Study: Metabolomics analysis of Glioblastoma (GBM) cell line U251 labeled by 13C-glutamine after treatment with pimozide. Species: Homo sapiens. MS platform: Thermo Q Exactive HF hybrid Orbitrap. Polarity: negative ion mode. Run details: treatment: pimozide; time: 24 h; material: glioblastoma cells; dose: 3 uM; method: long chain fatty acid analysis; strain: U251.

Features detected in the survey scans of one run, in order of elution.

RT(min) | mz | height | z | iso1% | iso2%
14.80 | 319.038 | 6.5e4 | - | - | -
14.80 | 205.010 | 6.4e4 | - | - | -
14.80 | 552.331 | 5.7e4 | - | - | -
14.81 | 185.082 | 6.4e4 | - | - | -
14.81 | 240.991 | 6.1e4 | - | - | -
14.81 | 253.084 | 6.1e4 | - | - | -
14.81 | 188.999 | 5.6e4 | - | - | -
14.81 | 737.390 | 6.3e4 | - | - | -
14.81 | 229.010 | 5.6e4 | - | - | -
14.82 | 307.256 | 9.6e4 | - | - | -
14.84 | 485.348 | 8.0e4 | 1 | 32 | -
14.86 | 492.310 | 1.5e5 | 1 | 28 | -
14.86 | 477.322 | 6.0e4 | - | - | -
14.88 | 597.547 | 1.5e5 | 1 | 40 | -
14.88 | 467.229 | 9.7e4 | - | - | -
14.88 | 411.252 | 7.5e4 | - | - | -
14.89 | 397.236 | 1.1e5 | 1 | 26 | -
14.89 | 377.283 | 1.4e5 | - | - | -
14.89 | 429.175 | 7.9e4 | - | - | -
14.90 | 415.307 | 6.6e4 | - | - | -
14.90 | 213.016 | 5.6e4 | - | - | -
14.90 | 196.026 | 1.5e5 | - | - | -
14.90 | 402.301 | 1.2e5 | - | - | -
14.90 | 441.232 | 1.2e5 | 1 | 37 | 17
14.91 | 467.374 | 7.8e4 | 1 | 33 | -
14.91 | 234.975 | 7.1e4 | - | - | -
14.91 | 719.423 | 5.5e4 | - | - | -
14.91 | 701.429 | 1.2e5 | 1 | 47 | -
14.91 | 347.226 | 8.7e4 | - | - | -
14.92 | 691.401 | 1.8e5 | 1 | 47 | 42
14.92 | 299.260 | 1.7e5 | 1 | 21 | -
14.92 | 718.420 | 1.3e5 | - | - | -
14.93 | 677.367 | 7.6e4 | 1 | 36 | -
14.93 | 396.251 | 1.7e5 | - | - | -
14.94 | 627.354 | 6.4e4 | - | - | -
14.96 | 355.286 | 1.8e5 | 1 | 25 | -
14.96 | 485.349 | 7.4e4 | 1 | 33 | -
14.97 | 293.249 | 2.2e5 | 1 | 22 | -
14.98 | 664.457 | 7.9e4 | 1 | 42 | -
14.98 | 651.445 | 5.8e4 | - | - | -
14.99 | 368.318 | 7.8e4 | - | - | -
14.99 | 650.442 | 1.7e5 | - | - | -
14.99 | 536.372 | 1.1e5 | 1 | 33 | -
15.00 | 341.270 | 3.8e5 | 1 | 22 | 3
15.00 | 491.338 | 5.7e4 | 1 | 32 | -
15.01 | 477.323 | 9.3e4 | - | - | -
15.01 | 262.976 | 5.9e4 | - | - | -
15.04 | 491.292 | 6.1e4 | 1 | 34 | -
15.04 | 638.442 | 1.1e5 | 1 | 35 | -
15.04 | 624.427 | 2.1e5 | 1 | 37 | 8
15.05 | 442.332 | 5.8e4 | - | - | -
15.05 | 439.322 | 1.4e5 | - | - | -
15.06 | 441.329 | 7.5e4 | - | - | -
15.06 | 440.326 | 7.1e4 | - | - | -
15.06 | 393.279 | 6.1e4 | 1 | 21 | -
15.06 | 485.349 | 1.7e5 | 1 | 33 | -
15.07 | 317.249 | 1.0e5 | - | - | -
15.09 | 351.290 | 6.5e4 | 1 | 31 | -
15.10 | 611.506 | 2.0e5 | 1 | 46 | 19
15.10 | 455.239 | 1.1e5 | 1 | 29 | -
15.10 | 645.548 | 1.0e5 | 1 | 47 | -
15.10 | 633.488 | 9.3e4 | 1 | 46 | -
15.10 | 441.223 | 6.8e4 | - | - | -
15.10 | 387.252 | 3.6e5 | 1 | 23 | 7
15.10 | 351.254 | 1.8e5 | 1 | 23 | -
15.10 | 578.347 | 1.4e5 | - | - | -
15.10 | 309.262 | 1.0e5 | - | - | -
15.10 | 405.175 | 1.3e5 | - | - | -
15.10 | 390.227 | 6.9e4 | - | - | -
15.11 | 383.318 | 1.3e5 | 1 | 29 | -
15.11 | 382.296 | 7.6e4 | - | - | -
15.13 | 375.268 | 1.4e5 | - | - | -
15.13 | 609.488 | 6.0e4 | - | - | -
15.13 | 621.548 | 2.8e5 | 1 | 44 | 15
15.13 | 412.351 | 7.1e4 | - | - | -
15.13 | 248.999 | 5.5e4 | - | - | -
15.14 | 467.339 | 2.5e5 | 1 | 32 | -
15.14 | 411.348 | 2.5e5 | - | - | -
15.14 | 443.295 | 7.9e4 | - | - | -
15.15 | 450.322 | 5.6e4 | - | - | -
15.16 | 689.576 | 8.7e4 | - | - | -
15.16 | 262.994 | 5.9e4 | - | - | -
15.17 | 293.249 | 3.7e5 | 1 | 21 | -
15.17 | 383.259 | 2.3e5 | 1 | 31 | -
15.17 | 335.226 | 1.4e5 | - | - | -
15.17 | 760.516 | 1.2e5 | - | - | -
15.17 | 439.379 | 1.2e5 | - | - | -
15.17 | 417.224 | 9.2e4 | - | - | -
15.17 | 457.210 | 7.0e4 | - | - | -
15.17 | 315.008 | 5.9e4 | - | - | -
15.17 | 271.002 | 5.6e4 | - | - | -
15.17 | 289.276 | 7.7e4 | - | - | -
15.17 | 356.998 | 6.1e4 | - | - | -
15.18 | 400.148 | 9.1e4 | - | - | -
15.18 | 273.134 | 7.6e4 | - | - | -
15.18 | 567.518 | 6.6e4 | - | - | -
15.18 | 353.197 | 6.2e4 | - | - | -
15.18 | 361.011 | 5.7e4 | - | - | -
15.18 | 668.494 | 7.2e4 | - | - | -
15.18 | 255.088 | 6.8e4 | - | - | -
